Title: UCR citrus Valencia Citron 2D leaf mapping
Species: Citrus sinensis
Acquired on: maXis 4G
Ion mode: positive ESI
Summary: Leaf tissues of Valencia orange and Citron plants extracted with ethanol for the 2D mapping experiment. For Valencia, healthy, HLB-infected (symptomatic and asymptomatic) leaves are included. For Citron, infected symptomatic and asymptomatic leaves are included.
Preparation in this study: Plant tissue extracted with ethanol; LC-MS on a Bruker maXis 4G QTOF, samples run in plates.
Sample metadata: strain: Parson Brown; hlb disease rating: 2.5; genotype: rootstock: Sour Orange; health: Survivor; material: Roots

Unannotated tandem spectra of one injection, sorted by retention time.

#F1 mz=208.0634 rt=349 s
mz = [91.0561, 140.0128, 143.0181, 156.9739, 170.0240, 185.0455, 185.0928, 194.0529, 198.9816, 206.0621]
i = [109, 109, 131, 116, 131, 356, 135, 1000, 112, 109]

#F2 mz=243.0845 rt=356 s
mz = [131.0493, 131.9733, 175.0388, 187.0391, 188.0702, 189.0242, 189.0536, 199.0737, 227.0726, 229.0850]
i = [262, 98, 1000, 132, 103, 164, 311, 107, 326, 212]

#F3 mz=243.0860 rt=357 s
mz = [159.0436, 175.0387, 187.0375, 189.0551, 202.0557, 212.0792, 219.0754, 227.0714, 228.0738, 229.0903]
i = [393, 829, 593, 1000, 250, 250, 336, 700, 236, 414]

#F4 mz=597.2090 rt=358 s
mz = [274.0821, 303.0492, 337.1045, 353.1057, 353.1275, 369.1312, 370.1335, 371.1376, 375.1554, 480.6824]
i = [65, 63, 201, 59, 58, 1000, 240, 65, 71, 58]

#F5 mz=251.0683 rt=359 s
mz = [149.0645, 185.0284, 195.0594, 201.1648, 210.0592, 214.1315, 228.0595, 241.9365, 249.1798, 251.0653]
i = [53, 53, 68, 47, 45, 47, 45, 55, 47, 1000]

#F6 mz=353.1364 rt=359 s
mz = [221.1449, 279.1440, 321.2517, 331.0440, 349.0138, 349.0578, 351.0767, 351.1600, 351.2970, 353.1404]
i = [47, 46, 45, 84, 46, 168, 53, 118, 55, 1000]

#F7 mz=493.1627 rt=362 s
mz = [213.1288, 251.0686, 262.0749, 265.0842, 266.0883, 271.0818, 280.0889, 317.0700, 376.1168, 385.1173]
i = [70, 84, 112, 1000, 121, 47, 70, 92, 131, 57]

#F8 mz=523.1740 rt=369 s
mz = [259.0953, 265.0840, 266.0883, 281.0801, 282.0841, 296.0824, 299.0894, 401.1191, 416.1225, 521.1603]
i = [36, 1000, 167, 242, 37, 42, 61, 39, 35, 27]

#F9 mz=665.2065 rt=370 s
mz = [259.0964, 287.0757, 296.0799, 333.0663, 407.1161, 416.1219, 425.1255, 536.1617, 536.6627, 537.1650]
i = [271, 170, 314, 143, 207, 718, 171, 1000, 546, 282]

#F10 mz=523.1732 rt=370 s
mz = [265.0843, 266.0869, 267.0943, 281.0796, 282.0802, 296.0828, 299.0911, 521.1575]
i = [1000, 139, 20, 182, 25, 20, 58, 26]

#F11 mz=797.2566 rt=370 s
mz = [281.0792, 282.0821, 296.0809, 299.0886, 300.0946, 416.1207, 536.1577, 539.1680, 540.1704, 541.1744]
i = [1000, 174, 28, 304, 47, 33, 30, 352, 106, 25]

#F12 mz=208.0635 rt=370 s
mz = [84.9624, 133.0436, 148.0535, 157.0656, 167.0357, 176.0429, 184.9745, 185.0485, 194.0517, 208.0670]
i = [132, 168, 153, 96, 168, 733, 150, 1000, 387, 216]

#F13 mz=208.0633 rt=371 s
mz = [84.9605, 125.9836, 155.0891, 158.0332, 167.0361, 176.0426, 185.0206, 185.0463, 194.0511, 197.0568]
i = [171, 178, 113, 120, 158, 1000, 113, 675, 517, 168]

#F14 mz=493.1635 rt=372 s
mz = [233.0765, 251.0669, 259.0938, 265.0828, 266.0858, 269.0755, 272.0714, 281.0828, 386.1112, 468.1040]
i = [78, 89, 42, 1000, 161, 42, 65, 111, 90, 60]

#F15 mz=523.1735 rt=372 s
mz = [265.0844, 266.0878, 279.0631, 281.0792, 282.0827, 283.0950, 297.1046, 299.0907, 521.1617, 523.1732]
i = [1000, 156, 76, 284, 45, 27, 55, 75, 39, 131]

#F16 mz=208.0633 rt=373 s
mz = [84.9617, 143.9955, 147.0249, 162.0440, 167.0374, 176.0413, 179.1485, 185.0466, 194.0537, 205.9992]
i = [179, 279, 169, 363, 289, 1000, 149, 696, 303, 194]

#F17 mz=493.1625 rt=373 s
mz = [189.0555, 229.0821, 251.0689, 265.0837, 266.0849, 267.0672, 272.0703, 273.0842, 281.0759, 386.1140]
i = [45, 54, 125, 1000, 162, 57, 90, 59, 72, 147]

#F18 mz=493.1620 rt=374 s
mz = [251.0617, 257.0656, 265.0855, 266.0865, 267.0802, 267.0989, 269.0786, 386.1067, 491.1458, 493.1617]
i = [78, 36, 1000, 241, 37, 38, 33, 148, 37, 75]

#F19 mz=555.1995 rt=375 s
mz = [243.1009, 280.1301, 281.0806, 281.1373, 282.0886, 297.1106, 298.1116, 299.0870, 339.0929, 481.1920]
i = [41, 543, 298, 56, 53, 1000, 218, 72, 37, 37]

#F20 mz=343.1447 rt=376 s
mz = [91.0556, 105.0339, 119.0485, 122.0592, 221.1090, 222.0914, 223.0956, 224.1077, 260.1009, 343.1455]
i = [42, 608, 194, 51, 288, 622, 102, 1000, 44, 247]

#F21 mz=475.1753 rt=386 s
mz = [175.0404, 187.0399, 189.0571, 203.0713, 229.0842, 231.1005, 245.0811, 251.0696, 269.0768, 371.0912]
i = [886, 150, 149, 1000, 287, 368, 693, 312, 129, 145]

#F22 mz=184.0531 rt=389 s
mz = [141.9579, 152.0323, 155.0881, 161.0351, 169.0659, 170.0410, 171.0504, 178.0579, 179.0499, 182.0560]
i = [199, 141, 242, 660, 133, 1000, 137, 457, 297, 215]

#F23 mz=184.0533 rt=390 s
mz = [112.0807, 141.9534, 152.0294, 159.9718, 160.0411, 161.0355, 169.0522, 170.0401, 178.0551, 179.0471]
i = [137, 158, 264, 319, 151, 404, 284, 1000, 175, 336]

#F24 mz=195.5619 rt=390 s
mz = [128.0637, 133.0402, 140.0142, 152.0327, 156.9594, 161.0371, 170.0413, 179.0455, 182.0499, 193.0562]
i = [110, 104, 118, 118, 88, 1000, 858, 477, 295, 611]

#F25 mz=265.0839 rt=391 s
mz = [155.0874, 195.0510, 199.0558, 207.0515, 210.0759, 243.1037, 252.0648, 254.9220, 257.0645, 265.0806]
i = [122, 126, 109, 148, 139, 126, 130, 161, 109, 1000]

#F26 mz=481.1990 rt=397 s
mz = [189.0544, 229.0879, 245.1185, 251.0690, 252.0715, 265.0825, 266.0825, 269.0802, 306.2867, 481.2006]
i = [54, 39, 53, 375, 44, 113, 52, 148, 38, 1000]

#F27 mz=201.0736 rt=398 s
mz = [115.0556, 145.0852, 150.0201, 160.0463, 178.0569, 187.0616, 189.0636, 192.0636, 199.0723, 201.0708]
i = [71, 73, 84, 162, 1000, 810, 102, 207, 108, 276]

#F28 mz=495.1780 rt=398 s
mz = [245.1190, 246.1225, 247.1215, 251.0674, 267.0996, 268.1017, 269.0787, 274.0858, 285.1098, 493.1605]
i = [238, 357, 332, 704, 1000, 220, 292, 164, 312, 292]

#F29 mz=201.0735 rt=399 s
mz = [114.9711, 149.0241, 163.0272, 169.0492, 176.9771, 178.0588, 178.1305, 187.0632, 199.0759, 201.0719]
i = [73, 65, 55, 135, 85, 1000, 65, 699, 66, 184]

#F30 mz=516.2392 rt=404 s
mz = [175.0404, 189.0551, 203.0701, 259.0977, 269.1206, 275.1304, 297.1485, 471.1813, 472.1837, 516.2323]
i = [281, 440, 165, 169, 185, 170, 180, 1000, 202, 153]

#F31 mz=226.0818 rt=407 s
mz = [145.0640, 147.0432, 159.0445, 175.0401, 187.0393, 187.0749, 200.0447, 201.0543, 213.0568, 214.0624]
i = [159, 180, 500, 1000, 341, 143, 216, 255, 259, 236]

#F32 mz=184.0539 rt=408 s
mz = [133.9817, 138.1007, 141.9621, 142.0453, 161.0349, 170.0428, 173.0472, 178.0596, 179.0507, 182.0509]
i = [253, 158, 199, 258, 1000, 991, 312, 380, 271, 692]

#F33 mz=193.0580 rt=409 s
mz = [128.0178, 133.0437, 161.0376, 164.0427, 170.0427, 170.9589, 178.0593, 179.0462, 184.0569, 193.0589]
i = [136, 224, 592, 132, 577, 169, 213, 551, 136, 1000]

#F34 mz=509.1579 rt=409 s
mz = [251.0695, 265.0836, 266.0810, 267.0914, 269.0772, 281.0781, 282.0880, 287.0764, 299.0889, 300.0930]
i = [388, 355, 127, 111, 245, 1000, 260, 190, 422, 91]

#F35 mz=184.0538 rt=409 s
mz = [129.0731, 130.0343, 133.0417, 159.9728, 161.0369, 168.0782, 169.0534, 169.0857, 170.0419, 182.0567]
i = [128, 125, 125, 323, 794, 175, 222, 132, 1000, 303]

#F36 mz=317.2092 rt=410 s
mz = [81.0303, 97.0260, 149.0598, 150.0625, 203.1789, 229.0868, 243.1721, 273.0773, 283.0900, 317.2112]
i = [952, 1000, 560, 388, 264, 375, 921, 357, 304, 978]

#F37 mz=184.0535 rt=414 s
mz = [131.9736, 152.0284, 155.0874, 161.0343, 161.1898, 170.0426, 173.0430, 178.0588, 179.0456, 182.0525]
i = [235, 402, 184, 815, 179, 1000, 235, 514, 369, 196]

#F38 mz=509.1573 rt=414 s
mz = [251.0683, 265.0855, 268.1009, 269.0764, 272.0513, 281.0809, 287.0806, 299.0873, 484.1371, 506.1898]
i = [302, 198, 138, 136, 136, 1000, 153, 319, 164, 211]

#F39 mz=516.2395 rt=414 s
mz = [175.0395, 189.0560, 243.1053, 272.0555, 275.0913, 415.1183, 471.1353, 471.1801, 472.1830, 514.1484]
i = [137, 698, 127, 151, 103, 112, 138, 1000, 253, 132]

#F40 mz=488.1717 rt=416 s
mz = [189.0544, 244.0609, 245.0653, 259.0934, 272.0561, 273.0601, 470.1612, 471.1794, 472.1822, 488.1704]
i = [231, 347, 56, 46, 706, 141, 82, 499, 138, 1000]

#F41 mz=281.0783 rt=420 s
mz = [83.0888, 183.0345, 231.1061, 235.0668, 246.1274, 248.1216, 251.0745, 251.2024, 271.0933, 281.0742]
i = [145, 104, 119, 104, 175, 104, 145, 219, 100, 1000]

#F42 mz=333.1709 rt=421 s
mz = [131.0478, 149.0627, 161.0604, 189.0551, 190.0593, 231.1029, 280.0695, 308.1043, 309.0698, 317.1075]
i = [130, 96, 85, 1000, 79, 461, 112, 86, 78, 94]

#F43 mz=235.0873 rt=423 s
mz = [166.0315, 175.0332, 183.0731, 184.0410, 185.0649, 194.0591, 203.0663, 212.0709, 221.0761, 235.0857]
i = [246, 1000, 116, 497, 138, 184, 605, 297, 187, 257]

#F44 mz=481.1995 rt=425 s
mz = [222.0887, 251.0690, 252.0714, 264.0735, 265.0868, 266.0874, 269.0761, 273.0778, 460.6866, 481.2006]
i = [25, 238, 31, 21, 209, 35, 41, 20, 20, 1000]

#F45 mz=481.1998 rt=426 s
mz = [222.0904, 229.0913, 231.0562, 236.1021, 251.0687, 252.0710, 265.0841, 269.0789, 369.1086, 481.1991]
i = [46, 54, 62, 60, 902, 109, 153, 375, 49, 1000]

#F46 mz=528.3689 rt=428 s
mz = [83.0480, 135.1178, 159.1179, 265.0805, 266.0820, 451.3177, 453.3326, 469.3346, 525.1760, 528.3705]
i = [48, 56, 82, 85, 56, 70, 50, 51, 68, 1000]

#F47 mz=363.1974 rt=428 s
mz = [143.0138, 163.1497, 173.0567, 232.0451, 233.0524, 243.1731, 244.1318, 249.0506, 264.0710, 363.1987]
i = [407, 153, 100, 112, 232, 281, 106, 102, 1000, 191]

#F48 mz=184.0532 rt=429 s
mz = [128.0588, 133.0403, 144.0338, 148.0448, 161.0350, 162.0115, 170.0454, 178.0555, 179.0454, 182.0552]
i = [191, 320, 191, 268, 1000, 201, 902, 191, 335, 283]

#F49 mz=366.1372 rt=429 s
mz = [189.0541, 201.0586, 217.0145, 219.0327, 233.0495, 264.0662, 265.0724, 351.1072, 364.1582, 366.1379]
i = [120, 111, 161, 111, 232, 1000, 164, 220, 173, 481]

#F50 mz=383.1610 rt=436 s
mz = [134.0596, 145.0628, 147.1175, 152.0712, 161.0988, 187.0758, 218.1174, 323.1853, 367.2992, 383.1574]
i = [1000, 98, 89, 88, 92, 206, 625, 135, 94, 533]

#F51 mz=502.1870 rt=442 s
mz = [242.1201, 242.2859, 258.0757, 259.0907, 272.0640, 286.0716, 287.0773, 381.2783, 500.1698, 502.1860]
i = [39, 66, 588, 128, 39, 861, 111, 45, 56, 1000]

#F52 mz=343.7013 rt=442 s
mz = [155.0949, 163.0771, 189.0566, 189.1619, 215.1052, 243.1003, 246.1156, 294.1397, 314.1821, 323.1941]
i = [182, 222, 254, 187, 167, 1000, 230, 187, 163, 175]

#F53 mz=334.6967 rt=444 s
mz = [177.0457, 189.1638, 195.0544, 257.1285, 272.1544, 281.1524, 314.1848, 323.1869, 332.1893, 334.6938]
i = [420, 267, 490, 218, 218, 333, 1000, 888, 302, 237]

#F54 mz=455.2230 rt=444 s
mz = [131.0479, 159.0816, 173.0979, 183.0801, 189.0549, 203.0702, 215.0699, 229.0863, 283.1373, 309.1493]
i = [254, 443, 234, 199, 1000, 290, 274, 603, 202, 377]

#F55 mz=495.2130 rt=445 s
mz = [184.0800, 250.1594, 251.0680, 265.0844, 266.0866, 267.0990, 335.1975, 493.1062, 493.1640, 495.2147]
i = [39, 39, 94, 757, 80, 173, 53, 44, 331, 1000]

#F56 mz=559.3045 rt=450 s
mz = [81.0309, 111.0413, 163.1495, 229.0865, 243.1700, 244.1753, 315.1666, 331.2237, 332.2294, 557.1481]
i = [225, 192, 211, 96, 227, 136, 122, 1000, 326, 105]

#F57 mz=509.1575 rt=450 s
mz = [184.0769, 251.0595, 257.0864, 265.0856, 269.0810, 281.0782, 282.0839, 299.0858, 507.1803, 509.1574]
i = [102, 253, 102, 275, 117, 712, 114, 352, 172, 1000]

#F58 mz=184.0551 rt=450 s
mz = [97.9906, 133.0419, 161.0369, 162.0341, 163.0272, 169.0573, 170.0426, 172.9684, 179.0450, 182.0537]
i = [171, 167, 609, 148, 133, 229, 1000, 157, 200, 219]

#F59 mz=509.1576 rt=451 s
mz = [229.0834, 251.0667, 265.0885, 269.0803, 281.0788, 282.0869, 299.0922, 506.2389, 507.1741, 509.1608]
i = [217, 251, 342, 195, 1000, 210, 271, 138, 276, 900]

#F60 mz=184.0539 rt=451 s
mz = [133.9781, 136.9502, 142.9840, 143.0249, 152.0307, 161.0152, 161.0378, 170.0435, 173.0445, 178.0571]
i = [113, 109, 116, 131, 280, 222, 1000, 636, 160, 109]

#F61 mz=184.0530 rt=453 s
mz = [97.9657, 125.9882, 131.9662, 157.0641, 160.0497, 161.0381, 166.0969, 170.0446, 174.9688, 179.0486]
i = [225, 199, 194, 319, 178, 1000, 225, 921, 283, 696]

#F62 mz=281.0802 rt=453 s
mz = [91.0160, 104.1087, 109.0951, 176.0876, 184.0536, 190.0563, 193.9503, 267.0963, 278.8975, 281.0801]
i = [195, 147, 127, 127, 135, 147, 135, 151, 147, 1000]

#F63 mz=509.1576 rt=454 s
mz = [229.0846, 251.0704, 265.0818, 266.0712, 269.0742, 281.0783, 282.0857, 299.0865, 394.6874, 507.1798]
i = [133, 258, 307, 86, 71, 1000, 137, 251, 85, 145]

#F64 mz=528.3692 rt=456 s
mz = [83.0506, 189.0618, 267.1013, 288.0849, 309.1489, 433.3132, 438.2097, 439.2073, 526.2637, 528.3692]
i = [87, 95, 92, 63, 75, 61, 186, 66, 167, 1000]

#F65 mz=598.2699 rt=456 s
mz = [220.1140, 222.0918, 238.1248, 240.1408, 337.1043, 351.1589, 356.1654, 357.1730, 477.2174, 478.2238]
i = [157, 237, 302, 378, 305, 306, 991, 461, 1000, 348]

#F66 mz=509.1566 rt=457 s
mz = [184.0789, 189.0582, 196.1057, 251.0671, 266.0741, 269.0848, 281.0789, 282.0808, 299.0919, 386.1046]
i = [135, 144, 146, 391, 183, 133, 1000, 238, 224, 172]

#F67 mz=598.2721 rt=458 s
mz = [220.1127, 222.0947, 238.1227, 256.1332, 337.1047, 339.1600, 356.1647, 357.1718, 477.2194, 478.2219]
i = [204, 302, 598, 223, 115, 181, 556, 121, 1000, 447]

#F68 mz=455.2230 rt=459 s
mz = [129.0707, 159.0808, 173.0956, 189.0559, 203.0722, 229.0871, 283.1299, 309.1518, 347.1254, 455.2254]
i = [401, 1000, 436, 788, 266, 768, 329, 589, 258, 379]

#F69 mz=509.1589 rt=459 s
mz = [251.0695, 264.1001, 265.0841, 266.0882, 269.0810, 281.0824, 282.0822, 299.0887, 506.1957, 507.1953]
i = [221, 262, 698, 76, 93, 416, 118, 189, 1000, 664]

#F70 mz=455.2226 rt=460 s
mz = [128.0629, 159.0817, 173.0950, 189.0561, 203.0701, 229.0858, 283.1344, 309.1506, 333.1127, 455.2231]
i = [205, 1000, 278, 659, 241, 321, 217, 443, 223, 449]

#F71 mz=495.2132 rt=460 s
mz = [251.0658, 252.0679, 265.0488, 265.0840, 266.0918, 267.0587, 267.0994, 493.0908, 493.1667, 495.2144]
i = [77, 31, 32, 672, 90, 39, 148, 38, 665, 1000]

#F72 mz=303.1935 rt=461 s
mz = [250.9340, 259.1003, 262.0750, 271.0870, 271.3165, 280.0865, 281.0802, 289.0866, 290.0792, 303.1920]
i = [128, 156, 300, 300, 125, 166, 256, 192, 185, 1000]

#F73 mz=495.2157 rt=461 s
mz = [251.0715, 265.0844, 265.3022, 266.0872, 267.0978, 281.0919, 486.1848, 492.1347, 493.1609, 495.2150]
i = [47, 720, 40, 128, 126, 43, 40, 40, 842, 1000]

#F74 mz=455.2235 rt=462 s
mz = [129.0688, 131.0862, 159.0803, 189.0544, 203.0727, 229.0876, 255.1044, 283.1286, 333.1129, 455.2180]
i = [162, 156, 1000, 729, 240, 388, 171, 288, 211, 185]

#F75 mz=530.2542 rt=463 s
mz = [189.0558, 190.0589, 203.0711, 243.1012, 283.1349, 377.1015, 378.1060, 485.1971, 486.2010, 530.2534]
i = [928, 114, 129, 97, 213, 289, 114, 1000, 344, 120]

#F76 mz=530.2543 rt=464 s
mz = [189.0551, 190.0597, 203.0698, 229.0885, 255.1028, 283.1318, 377.0985, 485.1954, 486.1983, 530.2521]
i = [1000, 142, 219, 83, 86, 209, 114, 830, 205, 125]

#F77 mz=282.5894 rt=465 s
mz = [168.0446, 183.0787, 189.0546, 210.0687, 211.0741, 262.0758, 263.0847, 271.0818, 272.0835, 280.0875]
i = [51, 26, 71, 42, 31, 207, 26, 1000, 53, 314]

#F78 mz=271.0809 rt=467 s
mz = [168.0437, 173.0485, 185.0584, 189.0560, 192.1891, 210.0675, 225.0954, 262.0781, 262.2868, 271.0822]
i = [57, 29, 28, 35, 35, 70, 38, 361, 35, 1000]

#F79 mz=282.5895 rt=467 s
mz = [131.0487, 168.0453, 183.0790, 189.0544, 210.0670, 225.0927, 262.0752, 271.0810, 272.0854, 280.0862]
i = [32, 49, 33, 161, 43, 30, 249, 1000, 67, 277]

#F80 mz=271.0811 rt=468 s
mz = [167.0841, 182.0760, 189.0539, 211.0720, 221.7738, 225.0878, 235.0867, 262.0760, 269.1535, 271.0828]
i = [42, 102, 83, 46, 53, 55, 47, 284, 39, 1000]

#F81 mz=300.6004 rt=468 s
mz = [168.0443, 262.0785, 271.0818, 280.0867, 280.2988, 288.0781, 289.0931, 290.0972, 298.0955, 299.0610]
i = [36, 260, 555, 420, 42, 37, 1000, 40, 59, 34]

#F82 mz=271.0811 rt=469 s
mz = [152.0661, 159.0377, 164.0449, 166.0790, 168.0451, 171.0875, 210.0722, 262.0775, 266.0630, 271.0803]
i = [87, 69, 84, 62, 160, 84, 87, 264, 73, 1000]

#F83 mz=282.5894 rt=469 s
mz = [165.0667, 168.0486, 186.0509, 189.0562, 203.0699, 210.0661, 262.0769, 271.0818, 272.0836, 280.0874]
i = [43, 45, 46, 130, 44, 49, 368, 1000, 99, 398]

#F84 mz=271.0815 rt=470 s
mz = [136.9273, 165.0589, 177.0495, 210.0464, 249.0627, 254.0598, 262.0765, 263.0251, 263.0897, 271.0801]
i = [217, 210, 261, 210, 268, 225, 398, 370, 275, 1000]

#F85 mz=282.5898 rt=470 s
mz = [189.0549, 210.0674, 211.0785, 225.0922, 262.0754, 271.0811, 272.0864, 273.0741, 280.0843, 281.0846]
i = [59, 65, 50, 57, 133, 1000, 114, 77, 439, 55]

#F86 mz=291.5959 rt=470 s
mz = [155.0891, 177.0457, 251.0700, 262.0756, 268.0727, 269.0800, 271.0813, 280.0880, 289.0924, 290.0933]
i = [152, 92, 114, 269, 104, 83, 169, 535, 1000, 126]

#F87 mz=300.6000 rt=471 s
mz = [159.0404, 177.0473, 201.1641, 211.0756, 231.1019, 232.1356, 262.0780, 271.0815, 280.0867, 289.0922]
i = [78, 73, 262, 89, 93, 74, 374, 597, 1000, 738]

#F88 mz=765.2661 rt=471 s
mz = [201.1638, 265.0857, 267.0899, 303.2332, 405.1249, 504.1739, 507.1810, 508.1861, 509.1847, 765.2651]
i = [26, 186, 29, 21, 27, 36, 1000, 257, 80, 56]

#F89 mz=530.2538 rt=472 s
mz = [189.0549, 203.0723, 217.0878, 255.1049, 283.1297, 286.0729, 287.0773, 485.1979, 486.1992, 528.1675]
i = [830, 114, 100, 161, 247, 344, 232, 1000, 402, 628]

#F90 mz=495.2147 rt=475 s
mz = [119.0878, 147.1171, 161.1341, 163.1507, 203.1823, 265.0832, 266.0927, 451.1749, 493.1632, 495.2146]
i = [25, 20, 17, 35, 18, 286, 37, 29, 110, 1000]

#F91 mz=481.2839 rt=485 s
mz = [148.9978, 188.0703, 189.0569, 242.1187, 243.1205, 251.0700, 337.2752, 338.2715, 428.1495, 479.1895]
i = [99, 82, 79, 1000, 87, 110, 291, 83, 117, 99]

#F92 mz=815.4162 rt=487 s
mz = [251.0702, 265.0841, 266.0894, 493.1632, 494.1674, 495.1704]
i = [41, 156, 30, 1000, 292, 53]

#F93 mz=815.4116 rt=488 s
mz = [251.0691, 265.0852, 493.0798, 493.1639, 494.1695, 495.1725]
i = [28, 146, 34, 1000, 318, 51]

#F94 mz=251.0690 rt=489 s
mz = [97.0970, 128.0637, 177.0549, 207.0807, 219.9051, 227.0852, 238.0943, 240.0083, 246.1081, 251.0652]
i = [205, 127, 177, 164, 136, 241, 127, 127, 159, 1000]

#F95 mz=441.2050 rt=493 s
mz = [145.0624, 189.0548, 193.0478, 199.0393, 229.0831, 265.0816, 266.1176, 283.1293, 319.0949, 441.2020]
i = [235, 393, 192, 195, 218, 338, 189, 186, 206, 1000]

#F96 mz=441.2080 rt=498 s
mz = [131.0486, 155.0858, 158.0724, 173.0960, 174.0983, 189.0546, 265.0852, 269.1168, 270.1207, 441.2025]
i = [197, 418, 202, 968, 160, 849, 293, 1000, 197, 685]

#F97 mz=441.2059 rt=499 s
mz = [155.0869, 173.0974, 184.0871, 189.0551, 190.0576, 203.0681, 215.0707, 265.0847, 269.1183, 441.2036]
i = [209, 946, 137, 506, 137, 137, 171, 677, 691, 1000]

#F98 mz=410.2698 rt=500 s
mz = [86.0226, 121.0288, 164.0683, 180.0666, 181.0683, 248.1289, 342.2114, 376.1592, 385.1585, 410.2702]
i = [23, 147, 105, 610, 57, 63, 23, 17, 16, 1000]

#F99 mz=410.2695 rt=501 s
mz = [86.0229, 121.0287, 161.1326, 164.0703, 165.0751, 180.0655, 181.0686, 248.1289, 342.2054, 410.2698]
i = [42, 205, 28, 94, 32, 750, 84, 74, 27, 1000]

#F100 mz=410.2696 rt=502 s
mz = [121.0283, 122.0329, 161.1339, 164.0693, 180.0367, 180.0657, 248.1241, 342.2081, 405.1204, 410.2701]
i = [165, 51, 34, 145, 37, 788, 77, 42, 48, 1000]

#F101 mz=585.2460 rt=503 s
mz = [189.0549, 203.0714, 215.0672, 229.0876, 274.0722, 281.1178, 329.1372, 345.2441, 483.1826, 484.1818]
i = [635, 182, 159, 174, 320, 316, 181, 166, 1000, 321]

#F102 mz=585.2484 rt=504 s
mz = [163.1505, 189.0540, 215.0660, 273.0770, 274.0747, 281.1185, 287.1289, 329.1359, 483.1792, 484.1851]
i = [172, 719, 218, 344, 296, 178, 388, 385, 1000, 233]

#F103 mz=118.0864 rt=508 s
mz = [76.9325, 118.0867]
i = [66, 1000]

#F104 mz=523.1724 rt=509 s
mz = [107.0845, 161.0231, 203.1820, 245.1130, 265.0837, 281.0764, 380.1059, 421.0257, 507.5036, 523.1714]
i = [53, 46, 52, 61, 447, 195, 51, 49, 62, 1000]

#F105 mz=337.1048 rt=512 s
mz = [229.0888, 236.1113, 271.2137, 308.9099, 312.7018, 315.1051, 317.1938, 324.0768, 335.1542, 337.1032]
i = [119, 109, 115, 147, 103, 170, 125, 122, 539, 1000]

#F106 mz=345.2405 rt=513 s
mz = [81.0307, 125.0566, 139.0065, 184.0900, 196.0635, 222.0715, 227.0776, 242.0936, 243.1719, 345.2399]
i = [142, 76, 38, 36, 43, 40, 41, 37, 271, 1000]

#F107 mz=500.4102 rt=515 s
mz = [109.1023, 189.0552, 205.0508, 243.1021, 244.1061, 259.0975, 260.1003, 325.2861, 441.3713, 500.4106]
i = [42, 198, 60, 420, 70, 892, 118, 39, 92, 1000]

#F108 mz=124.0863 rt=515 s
mz = [84.0585, 124.0885]
i = [54, 1000]

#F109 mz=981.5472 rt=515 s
mz = [265.0837, 281.0789, 523.1738, 524.1771, 525.1777]
i = [123, 46, 1000, 299, 39]

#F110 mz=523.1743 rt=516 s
mz = [229.0841, 261.1043, 265.0847, 266.0867, 281.0789, 299.0888, 481.3639, 482.3687, 499.3713, 523.1735]
i = [26, 27, 261, 36, 105, 39, 172, 59, 24, 1000]

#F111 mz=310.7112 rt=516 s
mz = [155.0386, 173.0566, 177.0516, 266.0715, 287.7019, 288.0875, 296.6998, 297.2004, 299.2054, 308.7057]
i = [186, 239, 275, 283, 202, 433, 1000, 401, 190, 227]

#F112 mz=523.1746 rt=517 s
mz = [257.0100, 265.0838, 265.1369, 267.0917, 281.0813, 441.1938, 445.2945, 447.3807, 481.3649, 523.1722]
i = [73, 612, 83, 91, 270, 87, 77, 83, 258, 1000]

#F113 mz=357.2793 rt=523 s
mz = [93.0697, 133.1004, 147.1181, 151.1117, 159.1187, 161.1316, 165.1287, 173.1315, 339.2688, 357.2760]
i = [359, 551, 885, 945, 478, 506, 1000, 827, 638, 567]

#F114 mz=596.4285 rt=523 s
mz = [83.0484, 145.1043, 295.2417, 319.2397, 381.2829, 493.3300, 494.3354, 537.3940, 538.3992, 596.4273]
i = [92, 35, 37, 44, 61, 84, 50, 254, 68, 1000]

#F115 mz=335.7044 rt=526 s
mz = [145.1011, 157.1000, 158.9298, 159.0348, 189.1646, 195.0577, 264.1401, 282.1856, 293.6849, 315.1872]
i = [645, 622, 667, 645, 933, 755, 1000, 778, 778, 711]

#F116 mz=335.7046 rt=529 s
mz = [119.0593, 177.0470, 236.0838, 237.1366, 251.9366, 269.0813, 293.1744, 302.0921, 302.6794, 308.1664]
i = [711, 731, 558, 731, 635, 692, 673, 615, 1000, 711]

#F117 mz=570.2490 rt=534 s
mz = [256.0614, 283.0870, 286.0726, 326.1418, 327.1431, 345.2400, 354.1358, 355.1362, 502.1878, 570.2509]
i = [44, 49, 74, 254, 36, 95, 276, 75, 38, 1000]

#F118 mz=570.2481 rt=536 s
mz = [258.0764, 286.0718, 324.0876, 326.1396, 327.1477, 345.2397, 354.1312, 355.1278, 514.1814, 570.2499]
i = [41, 88, 58, 246, 107, 121, 283, 70, 46, 1000]
